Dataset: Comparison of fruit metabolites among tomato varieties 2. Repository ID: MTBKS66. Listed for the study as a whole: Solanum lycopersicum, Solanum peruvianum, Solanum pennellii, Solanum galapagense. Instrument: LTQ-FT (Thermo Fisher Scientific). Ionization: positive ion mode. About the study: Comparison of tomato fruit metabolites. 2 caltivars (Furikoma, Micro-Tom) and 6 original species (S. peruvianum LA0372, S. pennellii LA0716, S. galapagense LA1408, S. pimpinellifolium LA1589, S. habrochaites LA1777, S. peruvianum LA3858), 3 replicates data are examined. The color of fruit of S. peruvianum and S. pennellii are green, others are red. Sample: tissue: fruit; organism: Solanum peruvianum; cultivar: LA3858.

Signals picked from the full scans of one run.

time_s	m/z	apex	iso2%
585	195.088	1.9e4	-
585	244.092	1.5e4	-
585	810.932	9.6e3	-
585	834.406	6.5e3	-
585	378.045	3.9e3	-
587	256.081	3.5e4	-
587	236.184	3.0e4	-
589	238.092	7.6e3	-
591	810.877	1.0e4	-
591	469.353	8.2e3	-
591	1101.660	6.7e3	-
592	163.060	7.3e3	-
592	239.212	3.9e3	-
594	266.232	2.1e4	-
594	810.432	8.7e3	-
594	380.042	4.7e3	-
596	811.377	6.2e3	-
597	245.077	4.0e4	-
597	339.092	3.8e4	-
597	382.029	1.3e4	-
597	143.118	1.1e4	-
599	381.035	2.0e4	-
599	1495.805	1.2e4	-
601	234.060	5.3e4	-
601	249.206	3.8e4	-
601	230.990	3.5e4	-
601	193.034	2.8e4	-
601	906.427	2.2e4	-
601	309.997	1.2e4	-
602	609.271	4.7e4	-
602	207.159	1.0e4	-
604	409.019	3.5e4	-
606	402.088	6.8e4	-
606	500.048	3.3e4	-
606	596.061	2.8e4	-
606	322.077	1.6e4	-
606	599.057	1.2e4	-
608	1153.167	4.6e4	-
608	1249.180	3.1e4	-
608	404.035	2.8e4	-
